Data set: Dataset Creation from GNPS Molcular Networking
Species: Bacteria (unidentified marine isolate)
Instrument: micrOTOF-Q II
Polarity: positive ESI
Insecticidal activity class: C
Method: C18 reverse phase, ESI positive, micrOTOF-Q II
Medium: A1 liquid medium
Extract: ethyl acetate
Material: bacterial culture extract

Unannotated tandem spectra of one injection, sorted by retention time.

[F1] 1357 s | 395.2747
107.0532[135], 111.1177[33], 133.1034[31], 141.0951[38], 148.0400[32], 260.0764[27],
270.0241[25], 275.1628[33], 280.1381[109], 284.1776[35], 293.2059[81], 295.9475[32],
325.2176[74], 326.2146[31], 330.2177[29], 343.2216[57], 348.2111[34], 350.2206[40],
357.1751[32], 379.2539[34], 393.2800[93], 395.2753[999]

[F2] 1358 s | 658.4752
101.0553[999], 112.0873[87], 278.0321[57], 293.1052[66], 296.1907[68], 299.0814[59],
320.1144[57], 333.2335[118], 344.1781[89], 367.1957[76], 413.9585[71], 423.2452[70],
437.2144[71], 488.2037[63], 520.3684[62], 525.3160[77], 529.3270[93], 530.2204[59],
549.2590[58], 642.4567[168], 655.4131[87], 656.3602[74]

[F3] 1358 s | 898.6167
118.0862[749], 285.1790[714], 295.2119[749], 315.1903[642], 334.2353[642], 343.1895[767],
358.2518[642], 372.1451[714], 374.2315[624], 444.2037[714], 462.1995[856], 466.2446[999],
467.3272[820], 481.2516[945], 486.3149[820], 491.1639[624], 493.2587[660], 520.2593[981],
525.3298[731], 700.3805[678], 744.1450[696], 772.4293[731]

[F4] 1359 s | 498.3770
91.0491[16], 106.0465[8], 243.0804[8], 257.0334[8], 320.2434[11], 325.2449[13],
338.3005[8], 352.2895[10], 355.2663[50], 356.2611[14], 364.2458[30], 380.2771[23],
398.2801[10], 441.2782[8], 460.2883[11], 479.3271[9], 480.3648[119], 481.3625[35],
482.4014[10], 495.3676[10], 496.3860[13], 498.3762[999]

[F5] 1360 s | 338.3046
90.9715[133], 91.0515[999], 107.0832[449], 110.0595[202], 111.0743[234], 115.0692[278],
119.0767[550], 141.0875[253], 177.9248[209], 178.0429[139], 202.0300[253], 275.2309[209],
276.2506[531], 287.0887[266], 294.1014[247], 303.2289[626], 319.0644[493], 319.2011[196],
320.0643[209], 320.2773[297], 321.2379[632], 336.1107[152]

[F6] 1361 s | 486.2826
109.0986[12], 120.0619[12], 315.1811[10], 332.2185[16], 339.2496[7], 346.2684[7],
350.2265[189], 351.2448[25], 352.2559[7], 366.2999[8], 367.2158[11], 382.2952[7],
385.2354[23], 386.2355[12], 396.1995[11], 424.2762[45], 435.3297[7], 468.2614[26],
469.2870[10], 483.8118[8], 484.3073[9], 486.2843[999]

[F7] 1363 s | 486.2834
106.0488[6], 111.0827[7], 134.1104[6], 288.2191[23], 323.1752[9], 332.2103[11],
334.2725[7], 349.1142[7], 350.2229[142], 351.2343[34], 352.2694[7], 360.2017[8],
366.2762[6], 367.2276[10], 420.8191[6], 424.2713[34], 425.2948[16], 442.3253[7],
468.2749[21], 469.2791[18], 484.2550[8], 486.2809[999]

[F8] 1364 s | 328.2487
93.0671[500], 95.0780[785], 98.1044[514], 102.0486[585], 105.0658[799], 109.0855[599],
130.0573[628], 148.1200[428], 274.0287[128], 274.7118[157], 275.0968[200], 277.2034[528],
283.1517[400], 284.0531[542], 304.0638[542], 308.0084[528], 308.1804[685], 308.2980[471],
312.1848[414], 320.1170[457], 326.3646[999], 326.6663[100]

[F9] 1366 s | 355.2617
83.0460[61], 102.0562[71], 103.0423[92], 105.0257[68], 107.9654[56], 109.0947[59],
119.0815[57], 121.0628[138], 128.0530[69], 131.0675[65], 265.2417[69], 269.1406[51],
287.2033[69], 296.8901[52], 297.2852[52], 299.2567[60], 319.2519[65], 320.2689[56],
338.3050[880], 339.3093[115], 352.0758[51], 355.2607[999]

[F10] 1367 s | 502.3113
102.0492[104], 106.0829[74], 109.0958[116], 111.0713[73], 305.1194[79], 320.2571[73],
329.2443[66], 331.2531[67], 364.2422[74], 365.2505[149], 366.2575[63], 382.3010[151],
383.2856[97], 400.3137[86], 413.2593[999], 414.2731[248], 442.9021[60], 459.1178[68],
483.3020[60], 484.3122[81], 499.3649[78], 500.2868[179]

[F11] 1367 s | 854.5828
120.0990[239], 299.2489[278], 299.9881[209], 328.2735[214], 355.2691[661], 372.2285[259],
378.2857[234], 379.3167[234], 405.2955[253], 411.2759[219], 412.2787[999], 423.3097[388],
435.2624[219], 501.3102[785], 683.7234[239], 721.4153[323], 744.2483[283], 784.5430[283],
784.7800[239], 800.3173[214], 802.5714[363], 838.5793[512]

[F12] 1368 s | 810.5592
117.0843[165], 128.0489[203], 131.0626[210], 310.1984[210], 333.2023[184], 365.2360[291],
377.1464[161], 451.2121[157], 499.3075[256], 501.2922[264], 512.3479[218], 513.2161[191],
522.1844[184], 557.2694[184], 585.1481[172], 599.3985[172], 707.7781[218], 778.4182[172],
793.5676[176], 794.5329[268], 795.5400[241], 810.5500[999]

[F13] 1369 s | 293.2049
47.9501[170], 95.0855[660], 107.0522[848], 115.9586[697], 120.0429[942], 126.0500[641],
226.0604[697], 273.1808[999], 275.9318[320], 277.7095[283], 291.2201[660]

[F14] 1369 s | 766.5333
105.0713[134], 118.0780[68], 290.8283[70], 291.2354[75], 353.3229[73], 394.3187[97],
407.3200[149], 412.1761[87], 423.2646[100], 439.3164[145], 455.3054[75], 461.2003[75],
501.3118[262], 517.2877[91], 556.7386[81], 558.3801[70], 577.5084[140], 722.7222[88],
747.4139[90], 749.5054[295], 750.5024[165], 766.5269[999]

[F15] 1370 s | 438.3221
91.0515[378], 107.0879[318], 126.0897[394], 131.0757[318], 134.0868[401], 145.1084[341],
280.1453[712], 295.1035[348], 303.2486[394], 307.2568[401], 308.2552[431], 322.2359[318],
324.0815[447], 326.1409[999], 333.0280[333], 338.2025[371], 387.2392[431], 405.0831[341],
420.2748[469], 422.1948[590], 423.3320[431], 436.2980[469]

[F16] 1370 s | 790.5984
117.0852[72], 121.0984[77], 263.1770[84], 316.1238[147], 339.2790[120], 350.2481[75],
365.0926[130], 368.2580[80], 372.2189[77], 379.2886[81], 407.3022[81], 429.3029[72],
476.2126[69], 485.3581[122], 501.2915[135], 521.3759[98], 603.5326[999], 603.7061[72],
604.5455[258], 774.5611[139], 775.5455[188], 790.5886[688]

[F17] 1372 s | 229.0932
90.9810[75], 91.0521[999], 92.0520[176], 111.0398[395], 114.0923[299], 115.0680[230],
117.0519[203], 118.0649[240], 127.0306[69], 131.0655[155], 134.9836[198], 141.0655[203],
143.0986[240], 157.0813[128], 165.9442[43], 172.1079[118], 199.8583[64]

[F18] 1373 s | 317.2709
91.0559[642], 99.9872[443], 106.0530[999], 107.0671[500], 109.0285[614], 111.0831[628],
120.0328[485], 121.0979[828], 130.0379[443], 159.0683[485], 256.1680[385], 266.1985[571],
269.0822[685], 274.2046[514], 277.2263[485], 281.1064[600], 282.2383[471], 283.2186[471],
288.1615[500], 298.1729[628], 299.3675[671], 315.2060[628]

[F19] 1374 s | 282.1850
92.0475[10], 94.9989[11], 99.0325[16], 105.0592[10], 107.0912[18], 109.1215[11],
112.0809[11], 115.0519[9], 117.0571[12], 123.0804[14], 124.0670[10], 128.0567[14],
130.0603[61], 131.0663[13], 142.0621[10], 154.0562[12], 156.0762[11], 158.0997[14],
167.0693[58], 168.0925[14], 266.2065[6], 282.1822[999]

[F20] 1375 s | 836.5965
158.0842[281], 267.1628[281], 287.3368[294], 291.1292[333], 313.2867[268], 314.9975[268],
315.1109[281], 360.8291[242], 361.2864[333], 363.2040[281], 374.1188[255], 397.2492[281],
408.1971[261], 423.1891[405], 423.2856[255], 429.3858[379], 569.3109[255], 784.4317[248],
819.5803[255], 820.5609[816], 821.5616[431], 836.5886[999]

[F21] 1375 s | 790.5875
288.0106[59], 291.2068[145], 292.2102[62], 349.2553[81], 367.2837[90], 421.2696[72],
438.3257[66], 483.3418[102], 484.3385[57], 501.2947[104], 567.4215[58], 580.3884[67],
603.5271[311], 603.6970[73], 604.5309[130], 737.7612[73], 742.0978[59], 773.5624[211],
774.5691[69], 775.5558[270], 776.5421[90], 790.5811[999]

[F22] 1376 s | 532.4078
91.0502[491], 120.0642[782], 277.2190[716], 279.2238[541], 283.1835[450], 313.2232[433],
320.8978[441], 322.7162[450], 348.0801[441], 368.3038[824], 369.3663[516], 378.2638[658],
380.2947[533], 396.2828[999], 398.3133[450], 400.2144[491], 414.3005[674], 489.2797[674],
514.3840[916], 515.3701[674], 529.2797[799], 530.3010[907]

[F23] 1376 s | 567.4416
91.0524[24], 102.0521[24], 105.0653[26], 107.0809[45], 119.0929[24], 121.0958[28],
321.2606[54], 339.2703[105], 340.2781[21], 382.2692[22], 392.2824[21], 396.2835[51],
414.2979[133], 415.3035[79], 431.2924[27], 514.3867[999], 515.3876[277], 516.3943[60],
532.3947[484], 533.4066[112], 534.4252[34], 565.3394[21]

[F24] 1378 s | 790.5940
106.0449[52], 108.0770[52], 266.1602[68], 291.2122[145], 349.2708[99], 395.2826[53],
401.2350[75], 407.2878[96], 411.2829[60], 431.3025[55], 438.3196[313], 483.3440[97],
523.3839[68], 603.5349[496], 604.5302[200], 613.9647[61], 773.5553[113], 774.5629[176],
775.5420[253], 776.5526[160], 783.9994[141], 790.5841[999]

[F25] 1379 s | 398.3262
98.0919[25], 100.0666[24], 104.9920[28], 105.0629[32], 107.0752[26], 116.0640[34],
119.0811[28], 126.1218[34], 211.0540[23], 275.1971[26], 291.1978[129], 292.2065[27],
294.2004[26], 296.2867[24], 310.2825[29], 311.2965[999], 312.2945[109], 357.2414[24],
368.1636[24], 379.2383[30], 396.2623[84], 396.4337[33]

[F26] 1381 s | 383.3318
91.0486[999], 95.0787[318], 105.0840[266], 112.0139[285], 117.0685[344], 130.0460[279],
131.0871[298], 156.0752[266], 255.2463[246], 256.2151[318], 268.0619[272], 270.1508[246],
281.1186[454], 283.1384[272], 337.3693[246], 343.1335[357], 349.2105[311], 365.3028[383],
366.3151[266], 367.2260[383], 381.2449[876], 383.3341[785]

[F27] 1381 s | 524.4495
56.0363[49], 98.0904[307], 99.0442[65], 130.0633[43], 311.1619[52], 313.2687[142],
351.2517[44], 352.1780[44], 354.2579[52], 356.2766[87], 366.3135[45], 378.4366[53],
380.3265[999], 381.3405[287], 387.1299[55], 390.1406[52], 413.2808[46], 431.2875[67],
471.3536[122], 507.3170[103], 509.3496[46], 522.3502[347]

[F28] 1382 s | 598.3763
97.0270[234], 311.1928[175], 316.1185[158], 321.2558[164], 334.2310[140], 383.2797[193],
396.2830[175], 401.3001[537], 402.2974[177], 412.3410[166], 414.3134[175], 426.3100[183],
428.3206[309], 443.2804[196], 444.3110[999], 445.3030[524], 446.3106[204], 527.3809[137],
529.2329[177], 580.3356[140], 582.3427[161], 598.3734[376]

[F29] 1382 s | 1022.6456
288.2457[111], 296.1942[105], 302.2275[107], 303.0763[105], 326.2422[101], 356.1891[247],
360.2199[92], 437.1489[103], 437.2800[118], 441.2701[118], 451.2763[162], 453.2675[118],
469.2971[170], 482.3721[111], 508.2529[103], 509.3303[122], 520.5141[94], 571.2288[98],
620.3471[122], 685.4229[214], 930.1390[127], 1022.6308[999]

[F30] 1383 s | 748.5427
131.0818[24], 327.2022[16], 347.0992[22], 353.2032[15], 355.2752[16], 360.2950[14],
376.1662[15], 378.2904[52], 379.3012[14], 395.2816[37], 462.1931[14], 502.3040[25],
591.3399[16], 691.3889[19], 692.3883[18], 730.4456[14], 731.5032[212], 732.5214[98],
733.5697[14], 745.4415[21], 746.4150[17], 748.5334[999]

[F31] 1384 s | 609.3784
92.0604[113], 100.0343[127], 105.0701[999], 106.0731[161], 121.1260[140], 295.1957[136],
317.1507[122], 378.3176[118], 426.3324[134], 439.3349[109], 441.3317[111], 444.3070[109],
450.2104[111], 473.3790[134], 522.3320[136], 523.2853[122], 560.1852[125], 574.3807[131],
593.3786[122], 595.3683[129], 595.8024[111], 607.4152[247]

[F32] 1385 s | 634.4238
105.0722[31], 108.0790[48], 130.0618[27], 154.0865[28], 309.1867[35], 335.2593[48],
355.2655[30], 379.2789[28], 382.2943[26], 414.2973[42], 424.3423[91], 425.3598[27],
436.3469[114], 437.3247[32], 454.3539[999], 455.3560[294], 456.3637[110], 472.3558[82],
473.3737[35], 616.4264[76], 632.4528[34], 634.4263[33]

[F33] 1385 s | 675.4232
103.0532[194], 105.0705[999], 106.0795[106], 162.0138[112], 270.0493[146], 274.1785[110],
277.1345[114], 277.9549[108], 284.1675[112], 309.1944[144], 327.1785[139], 335.2489[125],
378.2963[189], 379.2876[210], 385.1832[142], 507.2406[119], 540.3180[119], 590.8732[133],
614.8267[125], 617.3416[108], 661.4602[142], 673.4674[152]

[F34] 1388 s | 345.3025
91.0491[589], 93.0617[740], 99.0743[464], 105.0754[919], 106.0668[348], 107.0847[624],
111.0407[357], 119.0852[455], 123.0248[357], 259.1212[419], 279.2308[312], 283.3140[303],
291.2238[616], 292.2572[464], 293.2585[366], 298.1245[392], 305.0160[999], 310.2058[339],
311.2357[464], 325.2610[437], 327.1100[410], 330.1208[410]

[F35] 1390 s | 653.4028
87.0352[83], 105.0673[999], 106.0685[198], 133.1185[89], 265.1594[164], 285.2385[101],
295.2303[103], 296.0836[76], 297.1635[100], 318.2001[79], 338.1286[86], 351.2582[85],
357.2598[142], 358.0598[79], 359.2289[76], 366.2344[101], 373.2093[83], 374.2731[82],
537.4918[113], 568.3297[79], 593.3127[95], 651.3720[127]

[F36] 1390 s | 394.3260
102.0626[21], 105.0831[16], 145.0588[19], 259.0969[21], 262.1823[14], 270.1711[18],
273.1613[13], 276.1884[13], 277.2080[19], 279.1187[12], 291.1898[22], 293.2076[14],
300.0495[17], 308.1176[19], 309.1250[17], 333.1466[17], 350.2105[18], 359.2917[15],
362.2080[14], 379.8573[14], 392.2350[17], 394.3246[999]

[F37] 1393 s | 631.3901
103.0513[66], 105.0670[999], 106.0683[117], 121.0656[51], 133.0882[32], 260.2215[31],
270.1498[38], 327.1944[58], 329.2166[33], 353.2209[35], 373.2214[123], 375.2182[55],
423.2959[42], 427.0329[46], 433.2639[34], 454.3430[70], 456.2503[34], 496.2655[33],
594.3492[49], 613.4028[35], 628.4174[36], 629.3899[82]

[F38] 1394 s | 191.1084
91.0552[999], 93.0760[120], 107.0535[398], 136.0708[263]

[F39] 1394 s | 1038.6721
328.1815[220], 336.2083[200], 342.2085[199], 354.2257[164], 360.2055[183], 395.2703[152],
441.2730[154], 442.2694[127], 451.2780[141], 467.3027[236], 469.2868[115], 520.3479[113],
521.3516[146], 580.3969[228], 581.3968[166], 685.4456[160], 686.4464[133], 687.4394[123],
1020.6499[962], 1021.6564[738], 1022.6553[284], 1038.6586[999]

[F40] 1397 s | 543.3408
91.0482[54], 103.0551[101], 105.0677[999], 106.0766[131], 133.0858[108], 283.0887[39],
292.0594[94], 313.1855[37], 329.1877[40], 373.2322[43], 374.2236[54], 406.2766[61],
426.1197[72], 430.2623[39], 433.2710[35], 443.8572[36], 468.3095[35], 472.2229[36],
483.3056[37], 485.2729[71], 521.0320[42], 541.2016[37]

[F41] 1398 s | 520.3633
105.0675[127], 265.1786[34], 270.0723[91], 277.2071[36], 279.2278[65], 288.0784[139],
337.2474[139], 353.2657[55], 355.2628[90], 356.2708[54], 366.2997[45], 374.1320[46],
384.2708[34], 412.2866[335], 413.2807[65], 414.2932[38], 428.3113[38], 430.2962[999],
431.2980[281], 432.2854[48], 502.3383[45], 518.2914[41]

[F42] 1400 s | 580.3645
105.0685[924], 268.1233[371], 270.0374[471], 278.0953[377], 309.2003[346], 353.2560[427],
355.2549[704], 368.3141[346], 371.1679[566], 428.3046[748], 444.3067[999], 446.1417[352],
446.2526[383], 458.3300[352], 459.3114[377], 463.1591[358], 499.2414[377], 544.3431[446],
546.3821[597], 577.4025[509], 578.3128[528], 578.4216[610]

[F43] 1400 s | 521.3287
103.0521[368], 105.0689[999], 107.0827[143], 119.0830[116], 121.0646[281], 133.1004[114],
270.0733[365], 279.2290[125], 283.2584[174], 288.0870[376], 300.0853[111], 309.1898[164],
337.2521[145], 344.0793[272], 355.2828[130], 357.1983[127], 366.2986[180], 412.2805[335],
429.3183[137], 430.2967[603], 431.2985[512], 519.2797[228]

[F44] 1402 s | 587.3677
91.0486[55], 103.0517[84], 105.0676[999], 106.0761[135], 107.0787[19], 121.0656[23],
269.1625[22], 270.1520[24], 295.1559[34], 309.1769[27], 313.1750[32], 315.1959[19],
327.1766[23], 329.1899[22], 338.0926[19], 401.2259[22], 414.2932[45], 415.3008[23],
450.2381[20], 585.2667[20], 585.3611[28], 587.3671[64]

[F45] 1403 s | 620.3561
128.0295[44], 309.2195[28], 316.1214[20], 333.1595[21], 334.1456[25], 356.2368[46],
379.2712[23], 446.3169[56], 447.3055[21], 458.3333[25], 468.3004[23], 484.3054[94],
485.3045[68], 499.2254[27], 536.2870[49], 583.3563[26], 584.3911[19], 600.4379[33],
603.4899[26], 618.2469[26], 618.4382[26], 620.3547[999]

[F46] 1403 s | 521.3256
103.0470[82], 105.0668[999], 106.0630[165], 270.0784[216], 279.2350[82], 283.1455[101],
288.0858[441], 289.1071[87], 313.2770[139], 343.2219[88], 344.0612[112], 353.2543[100],
355.2691[106], 366.2787[76], 371.2666[132], 373.2215[151], 386.2777[90], 397.2335[147],
404.1236[89], 412.2996[90], 430.2935[263], 467.3487[84]

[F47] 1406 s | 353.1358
91.0505[344], 111.0341[174], 121.0576[193], 122.0703[52], 141.8617[50], 260.1540[66],
261.2430[82], 270.0212[118], 279.0885[70], 283.1190[95], 285.1165[77], 292.2393[36],
299.2100[72], 308.9990[61], 309.2485[41], 311.1311[86], 315.2035[82], 335.2290[109],
336.3078[68], 337.2630[229], 351.2312[168], 353.1326[999]

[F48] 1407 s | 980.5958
105.0695[999], 121.0647[90], 263.1026[108], 292.1718[87], 298.9616[97], 365.2235[101],
412.1597[92], 456.1426[106], 463.1872[92], 493.2185[104], 542.1663[94], 543.2849[113],
576.3616[122], 614.3503[97], 622.4357[94], 626.2993[120], 650.3602[101], 651.4516[115],
659.1929[92], 840.9350[106], 848.2709[97], 964.5496[203]

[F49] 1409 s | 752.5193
115.0628[60], 121.0656[95], 287.1985[58], 293.1739[56], 297.1110[73], 302.0813[53],
332.9654[53], 343.1881[52], 405.2764[53], 440.1299[54], 479.2240[70], 503.2856[71],
557.3079[71], 563.5271[68], 573.2744[56], 604.0269[55], 615.3031[56], 666.3539[66],
735.4942[124], 736.4732[100], 750.4171[70], 752.5118[999]

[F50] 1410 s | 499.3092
98.8564[192], 103.0584[172], 105.0738[999], 106.0599[290], 121.0594[168], 132.0838[168],
277.2190[215], 295.2337[368], 309.1991[188], 313.2523[286], 326.2008[223], 362.2184[392],
365.2115[337], 373.1224[188], 377.3158[200], 382.2639[231], 431.2892[176], 449.3303[192],
463.3292[180], 483.2553[204], 496.3537[247], 497.3123[748]

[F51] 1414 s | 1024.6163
105.0681[419], 106.0731[32], 117.0807[14], 133.0800[36], 295.1604[23], 373.2158[33],
374.2274[23], 452.2949[24], 453.2986[21], 469.3044[20], 474.3272[14], 475.2665[18],
514.2902[17], 535.3142[19], 550.3500[16], 578.2946[16], 645.6487[14], 1007.6027[58],
1008.5903[20], 1009.3625[14], 1010.6440[21], 1024.6205[999]

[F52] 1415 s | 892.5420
255.0915[530], 286.1454[432], 295.2020[506], 300.2710[506], 319.1635[469], 341.1443[481],
371.1945[567], 375.2197[592], 417.8866[469], 452.2831[481], 473.8591[555], 482.2018[444],
519.2757[629], 532.1274[555], 559.3626[530], 570.0457[592], 595.4724[444], 599.3291[481],
639.3047[493], 876.5180[999], 877.5027[592], 877.7924[444]

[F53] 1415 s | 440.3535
93.0667[48], 105.0772[80], 133.0876[230], 280.1333[99], 283.1735[638], 284.1927[60],
289.2332[46], 293.2054[129], 301.0793[61], 307.0966[60], 309.2180[54], 320.3026[51],
335.2759[127], 340.2469[88], 341.2565[57], 358.2534[72], 358.9787[48], 379.3129[143],
423.1434[76], 423.3282[999], 424.3280[389], 425.3268[161]

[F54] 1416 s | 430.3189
95.0803[65], 102.0533[323], 103.0656[53], 120.0622[396], 282.2497[168], 291.1859[46],
293.1859[54], 295.2111[45], 297.0822[52], 310.2365[190], 311.2261[116], 321.2468[69],
328.2464[999], 329.2483[353], 334.0541[53], 342.2601[210], 367.2938[55], 377.3274[56],
394.3315[77], 411.2791[58], 412.3300[220], 414.3099[80]

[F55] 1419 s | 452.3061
99.0357[381], 105.0663[404], 111.0895[218], 133.0882[232], 142.0602[227], 280.1544[281],
291.1313[236], 296.2361[304], 304.1872[195], 305.2161[222], 316.1950[259], 320.0208[227],
339.2001[359], 350.2270[418], 369.2444[422], 390.3202[999], 398.1512[191], 413.2502[354],
414.2804[336], 417.3454[200], 434.2905[595], 450.2915[431]

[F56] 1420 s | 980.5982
105.0678[900], 106.0712[157], 133.0869[47], 254.1582[47], 265.1578[66], 311.2660[44],
328.1639[77], 373.2271[73], 374.2202[84], 435.3222[46], 536.2818[46], 550.3637[44],
572.3902[285], 573.3956[91], 595.3535[54], 612.3430[46], 654.2935[57], 939.6943[46],
963.5639[90], 964.5701[178], 965.5579[122], 980.5981[999]

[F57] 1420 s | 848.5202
105.0682[992], 106.0729[214], 117.0395[186], 120.0672[182], 121.0592[350], 131.0741[172],
299.2553[999], 324.1785[210], 386.2148[172], 414.3124[301], 430.2563[186], 452.3209[242],
481.2658[235], 522.2867[449], 564.3291[301], 572.3957[347], 624.3104[182], 636.3869[200],
744.4352[221], 832.4765[915], 833.4810[280], 834.6428[179]

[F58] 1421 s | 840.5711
98.0859[197], 265.1021[187], 277.2167[230], 299.2016[216], 395.3174[207], 405.1987[202],
412.2719[207], 427.1967[375], 435.2420[192], 440.1461[240], 470.3365[230], 513.2211[240],
572.3970[855], 573.2061[226], 665.4117[192], 767.2535[230], 805.6962[245], 823.5557[245],
823.7209[230], 824.5225[428], 824.8429[202], 840.5670[999]

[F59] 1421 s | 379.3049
106.1101[761], 107.0448[396], 112.0827[634], 119.0858[793], 133.0881[333], 280.1326[618],
295.2312[333], 317.2494[825], 321.2562[523], 331.2232[396], 332.2460[841], 338.2877[349],
347.1988[539], 359.1176[476], 359.1989[523], 361.2701[682], 362.2298[618], 363.3007[999],
364.3130[571], 367.1750[523], 377.1351[444], 377.2902[523]

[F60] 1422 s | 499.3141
103.0514[166], 105.0683[999], 106.0683[45], 125.0889[23], 265.0901[29], 269.1457[32],
279.2370[23], 344.2683[36], 355.2197[34], 362.2408[25], 364.2375[121], 365.2358[66],
371.1565[24], 373.2009[24], 374.2302[67], 412.7088[30], 414.3096[45], 417.2513[30],
459.2620[25], 482.3011[23], 490.7600[24], 497.2999[78]
